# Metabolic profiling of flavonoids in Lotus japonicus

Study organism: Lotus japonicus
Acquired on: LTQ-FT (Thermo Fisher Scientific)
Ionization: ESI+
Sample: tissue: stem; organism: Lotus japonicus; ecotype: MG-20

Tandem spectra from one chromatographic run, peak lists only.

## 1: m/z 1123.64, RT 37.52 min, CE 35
994.57 = 7
1037.72 = 4
1065.64 = 100
1066.64 = 58
1067.60 = 18
1105.67 = 21
1106.66 = 15
1107.62 = 5

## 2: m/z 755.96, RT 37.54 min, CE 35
311.19 = 15
323.15 = 20
325.14 = 16
340.98 = 8
523.17 = 12
541.18 = 17
559.02 = 100
589.06 = 21
690.85 = 7
720.89 = 92

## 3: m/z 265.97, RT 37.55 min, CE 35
249.03 = 100

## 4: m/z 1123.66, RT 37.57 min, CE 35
994.53 = 7
995.57 = 6
1037.66 = 4
1065.59 = 100
1066.65 = 62
1067.65 = 19
1095.60 = 4
1105.65 = 26
1106.68 = 16
1107.82 = 5

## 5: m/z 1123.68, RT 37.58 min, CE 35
994.56 = 8
995.51 = 5
1065.58 = 100
1066.61 = 64
1067.64 = 19
1105.63 = 24
1106.59 = 17
1107.73 = 5

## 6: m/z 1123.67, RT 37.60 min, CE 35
994.63 = 9
995.62 = 5
1065.60 = 100
1066.60 = 62
1067.69 = 17
1105.67 = 26
1106.67 = 13
1107.75 = 7

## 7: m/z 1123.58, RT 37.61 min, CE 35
994.63 = 8
1037.64 = 4
1065.68 = 100
1066.61 = 59
1067.66 = 17
1105.67 = 24
1106.66 = 16
1107.64 = 5

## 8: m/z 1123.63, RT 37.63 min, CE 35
994.53 = 6
995.60 = 5
1065.61 = 100
1066.62 = 64
1067.72 = 18
1105.65 = 25
1106.67 = 17
1107.77 = 4

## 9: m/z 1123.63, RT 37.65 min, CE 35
994.53 = 9
995.63 = 5
1065.65 = 100
1066.65 = 62
1067.63 = 19
1105.69 = 27
1106.64 = 16
1107.65 = 6

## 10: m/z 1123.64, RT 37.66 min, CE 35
994.58 = 7
995.62 = 5
1065.64 = 100
1066.63 = 63
1067.72 = 17
1105.65 = 23
1106.70 = 15
1107.77 = 5

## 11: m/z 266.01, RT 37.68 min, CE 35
249.10 = 100

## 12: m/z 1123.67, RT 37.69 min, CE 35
994.59 = 7
1037.59 = 4
1065.65 = 100
1066.65 = 59
1067.72 = 21
1105.65 = 23
1106.68 = 14
1107.68 = 6

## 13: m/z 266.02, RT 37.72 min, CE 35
249.02 = 100

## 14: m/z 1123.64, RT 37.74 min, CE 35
994.57 = 7
1037.66 = 4
1065.60 = 100
1066.67 = 63
1067.75 = 18
1105.65 = 26
1106.69 = 15
1107.65 = 5

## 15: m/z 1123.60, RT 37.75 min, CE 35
994.57 = 8
995.62 = 4
1065.59 = 100
1066.60 = 56
1067.60 = 20
1105.58 = 18
1106.59 = 17

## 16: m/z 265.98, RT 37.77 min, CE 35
249.04 = 100

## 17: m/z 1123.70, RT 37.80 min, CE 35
994.63 = 8
1065.68 = 100
1066.66 = 63
1067.68 = 18
1105.72 = 23
1106.67 = 14
1107.77 = 6

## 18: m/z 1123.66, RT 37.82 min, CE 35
994.60 = 8
1065.58 = 100
1066.62 = 66
1067.62 = 20
1105.65 = 26
1106.66 = 17
1107.74 = 6

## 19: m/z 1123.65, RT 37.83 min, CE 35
994.56 = 6
995.53 = 5
1065.64 = 100
1066.64 = 58
1067.68 = 18
1105.66 = 23
1106.68 = 15
1107.69 = 5

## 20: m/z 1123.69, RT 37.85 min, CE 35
994.60 = 7
1065.62 = 100
1066.62 = 67
1067.62 = 19
1095.68 = 4
1105.63 = 25
1106.66 = 15
1107.69 = 5

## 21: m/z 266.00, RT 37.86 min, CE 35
249.02 = 100

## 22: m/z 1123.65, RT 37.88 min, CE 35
994.56 = 7
995.67 = 6
1065.62 = 100
1066.64 = 56
1067.62 = 18
1105.68 = 20
1106.66 = 17
1107.65 = 6

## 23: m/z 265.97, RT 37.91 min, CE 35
249.07 = 100

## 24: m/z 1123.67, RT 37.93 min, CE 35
994.56 = 7
995.55 = 5
1065.60 = 100
1066.60 = 67
1067.71 = 19
1095.59 = 5
1105.64 = 24
1106.66 = 18
1107.79 = 6

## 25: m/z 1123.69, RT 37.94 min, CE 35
994.58 = 6
995.61 = 5
1065.62 = 100
1066.64 = 62
1067.63 = 18
1095.64 = 4
1105.63 = 20
1106.64 = 19
1107.70 = 5

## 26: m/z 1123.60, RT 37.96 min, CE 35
994.55 = 8
1065.67 = 100
1066.64 = 65
1067.76 = 17
1105.70 = 24
1106.64 = 16
1107.66 = 5

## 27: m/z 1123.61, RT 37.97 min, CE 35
994.53 = 6
995.62 = 4
1065.61 = 100
1066.63 = 54
1067.64 = 22
1095.60 = 5
1105.66 = 22
1106.67 = 14
1107.67 = 5

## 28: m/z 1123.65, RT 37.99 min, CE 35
994.54 = 6
995.58 = 5
1065.58 = 100
1066.67 = 56
1067.64 = 17
1105.66 = 22
1106.68 = 13
1107.77 = 5

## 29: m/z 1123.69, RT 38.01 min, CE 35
994.59 = 6
995.61 = 4
1065.64 = 100
1066.62 = 58
1067.59 = 20
1105.66 = 24
1106.67 = 15
1107.72 = 5

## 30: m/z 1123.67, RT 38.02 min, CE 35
994.59 = 7
995.64 = 4
1065.67 = 100
1066.62 = 58
1067.63 = 18
1105.68 = 22
1106.70 = 15
1107.59 = 5

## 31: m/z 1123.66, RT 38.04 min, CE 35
994.54 = 9
995.56 = 5
1065.66 = 100
1066.62 = 58
1067.63 = 21
1105.67 = 23
1106.65 = 16
1107.74 = 5

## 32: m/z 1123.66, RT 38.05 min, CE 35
994.55 = 10
995.63 = 5
1065.61 = 100
1066.61 = 65
1067.66 = 20
1105.59 = 22
1106.64 = 17
1107.61 = 5

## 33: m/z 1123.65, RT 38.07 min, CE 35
994.54 = 8
995.50 = 4
1065.58 = 100
1066.62 = 61
1067.55 = 18
1105.64 = 25
1106.65 = 16
1107.64 = 4

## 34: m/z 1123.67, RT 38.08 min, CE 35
994.56 = 6
995.61 = 4
1065.62 = 100
1066.61 = 61
1067.69 = 17
1105.64 = 20
1106.62 = 15
1107.63 = 5

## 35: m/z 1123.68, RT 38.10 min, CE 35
994.59 = 8
995.58 = 5
1065.63 = 100
1066.68 = 61
1067.76 = 17
1095.61 = 5
1105.65 = 22
1106.65 = 15
1107.71 = 5

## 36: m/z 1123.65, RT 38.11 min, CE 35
994.53 = 7
995.62 = 4
1065.59 = 100
1066.67 = 58
1067.63 = 19
1105.61 = 21
1106.67 = 14
1107.65 = 5

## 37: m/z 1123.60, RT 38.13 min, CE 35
994.53 = 7
1065.66 = 100
1066.64 = 60
1067.73 = 15
1105.65 = 20
1106.65 = 14

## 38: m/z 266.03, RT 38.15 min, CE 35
249.02 = 100

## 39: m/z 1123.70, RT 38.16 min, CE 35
994.58 = 7
1065.59 = 100
1066.61 = 61
1067.73 = 21
1095.56 = 5
1105.63 = 23
1106.67 = 17
1107.79 = 6

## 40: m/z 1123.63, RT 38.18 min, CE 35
994.53 = 6
995.71 = 4
1037.61 = 5
1065.67 = 100
1066.64 = 60
1067.65 = 19
1105.66 = 24
1106.66 = 16
1107.78 = 4

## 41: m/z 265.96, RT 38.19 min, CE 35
249.01 = 100

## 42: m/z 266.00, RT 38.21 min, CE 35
249.12 = 100

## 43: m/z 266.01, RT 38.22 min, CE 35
249.05 = 100

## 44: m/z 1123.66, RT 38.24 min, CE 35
994.54 = 9
995.58 = 5
1065.59 = 100
1066.62 = 63
1067.63 = 20
1105.62 = 22
1106.65 = 15
1107.62 = 5

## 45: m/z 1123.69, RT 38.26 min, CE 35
994.57 = 8
1065.58 = 100
1066.62 = 68
1067.61 = 18
1095.55 = 5
1105.64 = 23
1106.66 = 16
1107.70 = 7

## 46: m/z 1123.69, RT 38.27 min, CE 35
994.60 = 6
995.62 = 5
1065.68 = 100
1066.62 = 58
1067.60 = 18
1105.66 = 24
1106.72 = 17
1107.66 = 4

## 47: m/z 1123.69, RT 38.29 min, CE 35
994.58 = 7
1065.63 = 100
1066.64 = 57
1067.70 = 19
1105.66 = 24
1106.67 = 17

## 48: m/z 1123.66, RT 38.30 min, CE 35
994.56 = 6
995.58 = 5
1037.65 = 4
1065.60 = 100
1066.64 = 64
1067.65 = 15
1105.64 = 25
1106.65 = 15

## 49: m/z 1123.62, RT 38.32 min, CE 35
994.55 = 7
995.57 = 5
1037.65 = 4
1065.64 = 100
1066.67 = 61
1067.76 = 17
1105.67 = 25
1106.74 = 16
1107.82 = 5

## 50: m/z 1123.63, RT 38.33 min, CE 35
994.63 = 7
995.57 = 5
1065.62 = 100
1066.61 = 63
1067.63 = 18
1105.64 = 24
1106.66 = 15
1107.76 = 5

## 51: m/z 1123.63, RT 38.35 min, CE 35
994.62 = 7
1065.60 = 100
1066.64 = 60
1067.69 = 19
1105.69 = 24
1106.66 = 17

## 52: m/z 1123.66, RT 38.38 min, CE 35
994.59 = 6
995.57 = 4
1065.60 = 100
1066.59 = 54
1067.66 = 18
1105.57 = 25
1106.65 = 14

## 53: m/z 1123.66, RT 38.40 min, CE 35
994.63 = 7
1037.63 = 4
1065.65 = 100
1066.64 = 60
1067.69 = 20
1105.65 = 22
1106.67 = 15
1107.64 = 6

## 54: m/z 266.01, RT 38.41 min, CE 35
249.05 = 100

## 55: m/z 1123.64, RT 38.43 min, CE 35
994.55 = 8
995.57 = 4
1065.62 = 100
1066.65 = 60
1067.62 = 20
1105.66 = 23
1106.70 = 17
1107.77 = 5

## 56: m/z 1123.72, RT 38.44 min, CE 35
994.56 = 8
995.62 = 4
1065.64 = 100
1066.62 = 61
1067.65 = 19
1105.67 = 22
1106.66 = 15

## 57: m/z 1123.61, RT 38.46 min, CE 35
994.58 = 7
995.60 = 4
1065.61 = 100
1066.66 = 65
1067.61 = 20
1105.64 = 24
1106.65 = 17
1107.63 = 5

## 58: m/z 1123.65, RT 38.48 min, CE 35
994.59 = 8
995.57 = 4
1065.66 = 100
1066.60 = 62
1067.70 = 21
1105.66 = 24
1106.67 = 17
1107.77 = 5

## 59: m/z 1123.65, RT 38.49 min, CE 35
994.53 = 7
995.61 = 5
1037.73 = 4
1065.65 = 100
1066.66 = 58
1067.72 = 17
1105.67 = 21
1106.69 = 16
1107.71 = 6

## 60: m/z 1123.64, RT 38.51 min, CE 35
994.56 = 7
995.56 = 4
1065.61 = 100
1066.65 = 57
1067.73 = 19
1105.65 = 22
1106.67 = 14
1107.68 = 5

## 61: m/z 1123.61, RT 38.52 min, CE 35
994.58 = 8
1065.60 = 100
1066.63 = 66
1067.64 = 15
1105.62 = 23
1106.66 = 14
1107.67 = 4

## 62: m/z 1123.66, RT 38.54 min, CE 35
994.57 = 7
995.59 = 5
1065.66 = 100
1066.63 = 59
1067.65 = 19
1105.66 = 23
1106.65 = 16
1107.77 = 6

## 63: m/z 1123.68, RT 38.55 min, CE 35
994.62 = 7
995.70 = 4
1065.60 = 100
1066.64 = 56
1067.60 = 21
1105.64 = 23
1106.67 = 15
1107.76 = 5

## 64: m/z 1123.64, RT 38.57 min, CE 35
994.56 = 7
995.57 = 5
1065.57 = 100
1066.61 = 68
1067.72 = 22
1095.57 = 4
1105.64 = 28
1106.65 = 16
1107.73 = 5

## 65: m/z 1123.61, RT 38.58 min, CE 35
994.62 = 6
1065.63 = 100
1066.65 = 59
1067.61 = 16
1105.64 = 22
1106.69 = 16

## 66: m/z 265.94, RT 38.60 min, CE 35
249.03 = 100

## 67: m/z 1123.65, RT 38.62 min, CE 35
994.60 = 8
995.63 = 6
1065.56 = 100
1066.56 = 60
1067.57 = 20
1105.66 = 26
1106.67 = 15
1107.71 = 6

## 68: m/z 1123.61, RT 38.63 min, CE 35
994.61 = 7
995.62 = 5
1065.64 = 100
1066.64 = 61
1067.67 = 17
1095.72 = 4
1105.65 = 24
1106.64 = 13
1107.83 = 4

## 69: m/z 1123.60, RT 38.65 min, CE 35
994.52 = 7
995.53 = 5
1065.57 = 100
1066.59 = 57
1067.66 = 20
1095.57 = 5
1105.63 = 24
1106.67 = 17
1107.73 = 4

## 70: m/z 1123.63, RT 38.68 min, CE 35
994.47 = 7
1065.59 = 100
1066.60 = 59
1067.69 = 18
1095.73 = 4
1105.67 = 23
1106.70 = 14
1107.77 = 6

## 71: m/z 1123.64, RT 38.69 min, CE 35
994.59 = 8
995.56 = 5
1065.57 = 100
1066.62 = 60
1067.63 = 18
1105.61 = 23
1106.65 = 13
1107.62 = 5

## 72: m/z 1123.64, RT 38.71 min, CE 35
994.58 = 7
995.55 = 5
1065.60 = 100
1066.61 = 65
1067.67 = 15
1105.63 = 21
1106.61 = 15

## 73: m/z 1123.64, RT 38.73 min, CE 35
994.58 = 8
995.64 = 5
1037.65 = 5
1065.67 = 100
1066.65 = 62
1067.71 = 18
1105.68 = 24
1106.66 = 17
1107.72 = 7

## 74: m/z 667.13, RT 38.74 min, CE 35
452.22 = 14
478.12 = 10
496.08 = 8
510.22 = 73
511.18 = 16
617.26 = 7
631.19 = 7
635.25 = 100
636.25 = 30
649.14 = 5

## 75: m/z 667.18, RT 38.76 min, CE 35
452.25 = 19
478.12 = 11
496.05 = 9
510.16 = 76
511.16 = 20
617.16 = 6
631.17 = 7
635.22 = 100
636.25 = 33
649.17 = 5

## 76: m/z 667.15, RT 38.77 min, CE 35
452.22 = 13
478.13 = 13
496.07 = 9
510.13 = 87
511.17 = 19
607.28 = 5
617.17 = 7
631.18 = 9
635.22 = 100
636.31 = 31

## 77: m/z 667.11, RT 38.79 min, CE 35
337.16 = 5
452.22 = 13
478.08 = 10
496.01 = 10
510.18 = 73
511.24 = 18
617.13 = 6
631.18 = 7
635.17 = 100
636.25 = 31

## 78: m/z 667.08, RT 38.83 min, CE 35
452.19 = 14
453.26 = 5
478.09 = 10
496.13 = 8
510.09 = 68
511.20 = 18
617.18 = 6
631.17 = 8
635.20 = 100
636.20 = 28

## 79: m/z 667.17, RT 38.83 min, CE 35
452.22 = 13
453.21 = 4
478.14 = 10
496.05 = 9
510.16 = 78
511.26 = 18
617.20 = 7
631.18 = 8
635.17 = 100
636.30 = 31

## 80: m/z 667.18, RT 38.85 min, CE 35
452.27 = 15
478.14 = 11
496.04 = 9
510.14 = 72
511.19 = 16
617.19 = 8
631.21 = 6
635.22 = 100
636.30 = 29
649.21 = 4

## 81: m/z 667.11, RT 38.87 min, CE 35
452.23 = 18
478.08 = 12
496.00 = 9
510.13 = 78
511.18 = 20
617.15 = 9
631.12 = 8
635.17 = 100
636.24 = 33
649.23 = 6

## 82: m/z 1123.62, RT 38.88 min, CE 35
994.58 = 8
995.60 = 5
1037.69 = 4
1065.61 = 100
1066.65 = 58
1067.60 = 19
1105.67 = 23
1106.72 = 14
1107.82 = 4

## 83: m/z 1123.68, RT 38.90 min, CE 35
994.57 = 8
995.54 = 5
1065.58 = 100
1066.62 = 65
1067.63 = 20
1105.64 = 24
1106.65 = 13
1107.72 = 6

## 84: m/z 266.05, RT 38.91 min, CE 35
249.06 = 100

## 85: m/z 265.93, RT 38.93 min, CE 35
249.02 = 100

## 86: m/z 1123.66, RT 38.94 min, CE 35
994.57 = 7
1065.63 = 100
1066.65 = 62
1067.72 = 20
1105.67 = 24
1106.68 = 16
1107.68 = 5

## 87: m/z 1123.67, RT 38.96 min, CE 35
994.55 = 8
995.59 = 4
1065.62 = 100
1066.67 = 60
1067.76 = 17
1105.65 = 26
1106.67 = 13
1107.63 = 5

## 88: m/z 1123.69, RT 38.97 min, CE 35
994.59 = 7
1065.61 = 100
1066.63 = 60
1067.74 = 22
1105.64 = 24
1106.62 = 13
1107.75 = 5

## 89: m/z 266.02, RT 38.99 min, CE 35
249.08 = 100

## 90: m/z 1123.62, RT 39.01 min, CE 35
994.60 = 8
995.59 = 4
1037.59 = 4
1065.61 = 100
1066.60 = 65
1067.72 = 19
1105.63 = 23
1106.67 = 14
1107.74 = 5

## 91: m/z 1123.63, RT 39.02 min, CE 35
994.50 = 7
995.63 = 6
1065.61 = 100
1066.64 = 58
1067.71 = 20
1105.61 = 25
1106.73 = 14
1107.78 = 6

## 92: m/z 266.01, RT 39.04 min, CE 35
249.04 = 100

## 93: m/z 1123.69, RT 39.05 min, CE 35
994.53 = 8
995.63 = 5
1065.59 = 100
1066.59 = 64
1067.68 = 21
1105.66 = 24
1106.66 = 16
1107.63 = 5

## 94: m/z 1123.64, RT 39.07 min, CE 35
994.64 = 7
1065.63 = 100
1066.60 = 65
1067.56 = 18
1105.65 = 29
1106.63 = 17
1107.71 = 5

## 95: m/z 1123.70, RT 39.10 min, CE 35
994.62 = 6
995.60 = 4
1037.72 = 4
1065.58 = 100
1066.59 = 63
1067.60 = 21
1105.62 = 24
1106.67 = 14
1107.68 = 5

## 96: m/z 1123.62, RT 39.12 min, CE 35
994.59 = 7
1037.68 = 5
1065.66 = 100
1066.66 = 60
1067.76 = 20
1105.67 = 24
1106.75 = 15

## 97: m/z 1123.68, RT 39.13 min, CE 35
994.55 = 7
995.63 = 5
1065.61 = 100
1066.63 = 52
1067.60 = 16
1095.66 = 4
1105.62 = 19
1106.69 = 15
1107.75 = 5

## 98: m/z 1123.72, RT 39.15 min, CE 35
994.54 = 8
995.65 = 4
1065.64 = 100
1066.59 = 66
1067.61 = 18
1105.68 = 26
1106.64 = 14
1107.59 = 6

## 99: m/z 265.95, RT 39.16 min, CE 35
249.06 = 100

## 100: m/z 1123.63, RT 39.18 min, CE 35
994.52 = 8
995.65 = 5
1065.63 = 100
1066.65 = 59
1067.72 = 20
1105.64 = 23
1106.72 = 15
1107.75 = 4
